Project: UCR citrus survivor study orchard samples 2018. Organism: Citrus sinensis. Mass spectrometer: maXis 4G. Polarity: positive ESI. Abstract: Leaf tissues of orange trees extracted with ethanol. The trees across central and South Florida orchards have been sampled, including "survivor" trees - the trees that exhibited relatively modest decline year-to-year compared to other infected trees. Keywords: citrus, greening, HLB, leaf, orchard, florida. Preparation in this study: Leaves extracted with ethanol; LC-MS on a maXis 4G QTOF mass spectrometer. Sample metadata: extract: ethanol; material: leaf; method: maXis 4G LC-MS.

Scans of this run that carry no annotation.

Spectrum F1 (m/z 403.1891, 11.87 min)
strong (>30%): 403.1902 335.1216 334.1176
medium (5-30%): 257.1378 401.1735 377.8097 165.0933 159.1186 189.0543 259.2127

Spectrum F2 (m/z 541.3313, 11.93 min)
strong (>30%): 313.1429 381.2056 257.0798
medium (5-30%): 314.1476 541.3331 382.2084 475.2815 161.1334 215.0326 297.1127

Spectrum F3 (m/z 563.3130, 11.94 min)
strong (>30%): 563.3123 403.1896 334.1173 335.1252
medium (5-30%): 404.1909 319.0919 336.1271 177.0557
weak (<5%): 282.2751 561.3852

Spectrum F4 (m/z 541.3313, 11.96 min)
strong (>30%): 313.1428 281.0798 541.3356 381.2092
medium (5-30%): 161.1342 314.1454 257.0789 382.2079 299.0889 283.0886

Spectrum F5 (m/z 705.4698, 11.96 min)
strong (>30%): 705.4647
medium (5-30%): 577.5134 576.5003 373.2382 475.3217 323.1326 703.4644
weak (<5%): 353.2726 355.1448 139.0355

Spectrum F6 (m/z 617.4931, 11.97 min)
strong (>30%): 617.4894
medium (5-30%): 615.4711 599.5083 533.4296 614.4924 534.4376 121.1028 259.1011 337.2712 615.5735

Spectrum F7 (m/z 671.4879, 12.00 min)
strong (>30%): 671.4873
medium (5-30%): 345.2433 333.1994 349.1435 137.0571 243.1740 389.2311
weak (<5%): 346.2461 668.3774 669.3427

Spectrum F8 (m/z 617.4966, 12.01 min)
strong (>30%): 617.4947
medium (5-30%): 615.4720 599.5074 339.2895 335.2568 614.4993 533.4364
weak (<5%): 615.5750 336.2583 337.2693

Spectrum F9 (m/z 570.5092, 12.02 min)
strong (>30%): 570.5121 552.4968 553.4982 345.2440
medium (5-30%): 280.2659 262.2511 243.1743 298.2719 535.4903 534.4926

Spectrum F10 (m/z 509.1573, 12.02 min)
strong (>30%): 281.0791 251.0692
medium (5-30%): 282.0806 299.0871 283.2653 256.2660 269.0750 257.2730 507.2594 123.0409

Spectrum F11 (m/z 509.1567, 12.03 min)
strong (>30%): 281.0786 251.0693
medium (5-30%): 283.2589 256.2625 507.1813 507.2519 282.0843 265.0826 299.0935 252.0735

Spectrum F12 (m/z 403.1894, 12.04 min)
strong (>30%): 403.1869 335.1242
medium (5-30%): 334.1194 229.0848 336.1302 197.0779 175.1496 401.1962 255.1143 189.0569

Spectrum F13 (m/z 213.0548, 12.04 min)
strong (>30%): 213.0557
medium (5-30%): 177.0921 139.9850 159.0443 185.0677 165.9729 137.1040 96.9361 155.0027 111.1153

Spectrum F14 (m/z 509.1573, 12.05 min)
strong (>30%): 281.0801 283.2649 256.2634 251.0708 282.0812 507.2235 250.2516
medium (5-30%): 284.2701 507.1816 123.0406

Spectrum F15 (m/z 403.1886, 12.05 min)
strong (>30%): 403.1899 401.1745 335.1269
medium (5-30%): 334.1152 291.1035 243.0750 197.0757 211.0953 361.2469 258.0479

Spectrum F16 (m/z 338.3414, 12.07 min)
strong (>30%): 338.3433
medium (5-30%): 198.1831 121.1012 125.0946 109.0996 321.3089 83.0797 243.0727 209.0810 241.0514

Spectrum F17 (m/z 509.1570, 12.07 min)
strong (>30%): 375.2509 256.2657 281.0799 283.2639 251.0662 123.0407
medium (5-30%): 284.2646 299.0918 282.0865 179.1023

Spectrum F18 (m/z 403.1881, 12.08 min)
strong (>30%): 403.1905 335.1233
medium (5-30%): 243.1932 338.1880 336.1320 334.1119 401.1795 228.0836 243.0618 85.0261

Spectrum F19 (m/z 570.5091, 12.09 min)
strong (>30%): 552.4964 570.5117 553.5011
medium (5-30%): 280.2627 262.2522 534.4852 516.4745 298.2736 272.2563 345.2417

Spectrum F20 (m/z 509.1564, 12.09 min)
strong (>30%): 375.2489 281.0772 251.0659 283.2646 282.0860
medium (5-30%): 256.2625 299.0881 507.2827 507.1711 265.0800

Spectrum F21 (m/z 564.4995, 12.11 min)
strong (>30%): 276.2693 403.1924 564.4949 282.2813 404.1910 547.5007
medium (5-30%): 561.4772 259.2399 561.3375 384.3073

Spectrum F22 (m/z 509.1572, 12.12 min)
strong (>30%): 281.0786 251.0668 375.2549
medium (5-30%): 299.0945 256.2633 283.2614 282.0759 507.1800 269.0765 265.0794

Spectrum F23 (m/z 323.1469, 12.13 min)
strong (>30%): 323.1474 281.0771 241.0495 255.0630
medium (5-30%): 297.1118 271.0987 213.0521 203.0338 239.0701 229.0473

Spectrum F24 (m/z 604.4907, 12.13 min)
strong (>30%): 349.1407 604.4833 345.2383 243.1754
medium (5-30%): 563.3088 81.0308 564.3200 350.1462 404.1892 601.4838

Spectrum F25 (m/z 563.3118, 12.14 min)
strong (>30%): 563.3141 403.1898
medium (5-30%): 334.1183 335.1233 404.1871 310.3063 560.4724 561.3825 561.5266 560.5143

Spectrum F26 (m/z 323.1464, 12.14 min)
strong (>30%): 323.1461 239.0681
medium (5-30%): 281.0798 241.0460 255.0665 271.0958 229.0472 294.0763 297.1115 321.1675

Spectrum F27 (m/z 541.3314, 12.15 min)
strong (>30%): 281.0799 313.1416 541.3326 381.2046
medium (5-30%): 282.0831 314.1472 382.2046 271.0971 539.3193 257.0790

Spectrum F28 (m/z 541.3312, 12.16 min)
strong (>30%): 281.0786 313.1421 381.2070 541.3335
medium (5-30%): 299.0901 314.1473 271.0979 539.2911 282.0816 382.2273

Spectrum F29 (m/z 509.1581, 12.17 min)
strong (>30%): 281.0774 251.0675 256.2680 283.2622 282.0861 507.3954
medium (5-30%): 252.0753 123.0417 507.1731 506.2620

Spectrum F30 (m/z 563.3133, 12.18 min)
strong (>30%): 563.3143 403.1871
medium (5-30%): 404.1932 334.1096 278.2512 561.4047 560.4673 310.3082
weak (<5%): 335.1252 561.4651

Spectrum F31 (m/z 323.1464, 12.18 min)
strong (>30%): 323.1472 281.0783
medium (5-30%): 239.0714 255.0632 297.1104 241.0507 259.0913 321.1600 211.0749 213.0546

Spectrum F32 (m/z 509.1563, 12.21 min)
strong (>30%): 281.0783 251.0667 299.0905
medium (5-30%): 507.1806 123.1158 137.0578 282.0791 376.3378 252.0694 375.2529

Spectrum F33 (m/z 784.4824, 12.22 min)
strong (>30%): 252.1747
medium (5-30%): 250.1588 253.1784 196.1119 499.3125 501.3288 500.3178 184.1123 181.0892 251.1624

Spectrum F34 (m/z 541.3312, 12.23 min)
strong (>30%): 381.2065 541.3312
medium (5-30%): 382.2083 281.0773 339.1587 539.2828 353.2098 539.3080 325.1450
weak (<5%): 282.0791

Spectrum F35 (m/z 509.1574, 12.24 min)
strong (>30%): 281.0797 251.0665 299.0875 282.0807
medium (5-30%): 269.0775 313.1340 283.2658 293.1357 237.1076 235.2128

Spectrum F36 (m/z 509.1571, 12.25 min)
strong (>30%): 281.0773 251.0672 282.0799
medium (5-30%): 507.2573 299.0901 252.0701 313.1431 256.2586 507.2990 507.1713

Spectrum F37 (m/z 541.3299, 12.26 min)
strong (>30%): 281.0776
medium (5-30%): 381.2026 539.3065 299.0876 282.0855 541.3328 272.0535 313.1490 382.2133 209.0777

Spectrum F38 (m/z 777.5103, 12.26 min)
strong (>30%): 777.5055
medium (5-30%): 250.1615 499.3120 773.5139 252.1758 166.0476 759.5152 775.5782 235.1273 775.5189

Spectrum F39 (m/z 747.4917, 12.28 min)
strong (>30%): 745.4763 747.4984 148.9972
medium (5-30%): 121.0998 250.1527 745.4193 510.5406 170.9790 167.0079 745.5867

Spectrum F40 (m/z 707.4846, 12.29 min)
strong (>30%): 707.4836
medium (5-30%): 705.4875 704.5961 578.5205 313.1382 349.1925 107.0872 205.0810 453.3565 575.5368

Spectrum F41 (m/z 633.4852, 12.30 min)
strong (>30%): 633.4847 517.3962
medium (5-30%): 575.4521 403.1935 631.5367 559.4178 576.4434 518.3983 138.0551 282.0608

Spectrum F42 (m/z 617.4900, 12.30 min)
strong (>30%): 615.5816 617.4939 615.4874
medium (5-30%): 614.4359 615.3127 403.2032 211.0979 614.2303 613.6226
weak (<5%): 135.1147

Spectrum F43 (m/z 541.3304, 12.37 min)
strong (>30%): 381.2061 541.3303
medium (5-30%): 382.2106 281.0792 325.1448 539.3147 339.1576 269.0821 282.0809 539.2629

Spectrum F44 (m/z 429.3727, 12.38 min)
strong (>30%): 429.3741 165.0911
medium (5-30%): 163.1105 149.0945 191.1072 177.0899 175.1101 85.1005 219.1375 179.1043

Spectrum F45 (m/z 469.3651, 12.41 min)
strong (>30%): 467.2952 467.4206 467.2247 279.1561 229.0845 395.2047 467.2626 121.0945 134.0318 243.2509

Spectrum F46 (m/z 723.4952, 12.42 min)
strong (>30%): 723.4991 148.9968 721.4753
medium (5-30%): 599.5003 597.4850 469.3630 598.4883 601.5208 600.5126 575.5050

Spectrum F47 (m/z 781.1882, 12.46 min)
strong (>30%): 781.1907
medium (5-30%): 712.3017 372.0988 371.1011 779.5175 252.1764 714.3094
weak (<5%): 301.0514 123.0363 250.1602

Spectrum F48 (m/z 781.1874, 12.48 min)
strong (>30%): 781.1864
medium (5-30%): 779.4851 697.2869 252.1758 250.1618 714.3091 282.0502 299.0517 226.9493 356.0686

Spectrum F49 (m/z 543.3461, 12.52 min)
strong (>30%): 381.2057 543.3493
medium (5-30%): 382.2093 339.1565 325.1440 353.2075 540.5442
weak (<5%): 297.1475 255.1003 340.1566

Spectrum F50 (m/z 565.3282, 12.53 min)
strong (>30%): 565.3318
medium (5-30%): 310.3156 295.1172 283.2787 197.0770 282.2873 563.3167 405.1836 209.1184 311.2685

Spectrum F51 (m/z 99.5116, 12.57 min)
strong (>30%): 88.0035
medium (5-30%): 78.9994 97.0076 89.0013 78.9857 97.9997 95.0594

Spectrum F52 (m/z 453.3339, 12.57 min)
strong (>30%): 453.3342 187.0362
medium (5-30%): 209.0783 188.0413 205.0535
weak (<5%): 432.1118 139.0729 293.1678 263.1251 273.1134

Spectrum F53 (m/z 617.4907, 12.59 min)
strong (>30%): 617.4895
medium (5-30%): 615.5803 615.4940 615.4498 614.4429 615.3051
weak (<5%): 237.1095 95.0854 615.3358 561.2887

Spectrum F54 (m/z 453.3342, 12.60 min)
strong (>30%): 453.3351 187.0360
weak (<5%): 188.0395 205.0463 451.2250 137.0559 229.0916 123.0409 451.2610 451.2960

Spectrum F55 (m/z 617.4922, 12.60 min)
strong (>30%): 617.4908
medium (5-30%): 615.5737 615.4825 365.2642 123.0394 561.2691
weak (<5%): 614.3356 615.3284 329.2378 201.1187

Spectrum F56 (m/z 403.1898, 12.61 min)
strong (>30%): 335.1228 403.1913 334.1194 401.1741 80.9487
medium (5-30%): 293.7362 401.2206 123.0402 253.1019 207.1289

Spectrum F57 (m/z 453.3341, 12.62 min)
strong (>30%): 453.3340 187.0368
medium (5-30%): 229.0879 188.0399 451.2460 451.1888
weak (<5%): 451.2992 436.4138 123.0392 351.1812

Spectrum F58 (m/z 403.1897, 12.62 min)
strong (>30%): 403.1887
medium (5-30%): 335.1234 211.0947 319.0996 401.1805 334.1071 131.0863 80.9477 362.9800 165.0953

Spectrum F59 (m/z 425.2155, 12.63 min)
strong (>30%): 425.2171 423.1988 137.0575
medium (5-30%): 123.0404 423.2442 197.0764 163.0703 195.0966 135.0788 423.2817

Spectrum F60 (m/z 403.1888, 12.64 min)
strong (>30%): 403.1933 335.1223 401.1797 334.1256
medium (5-30%): 137.0568 123.0422 401.2905 401.2605 163.0745 183.0603
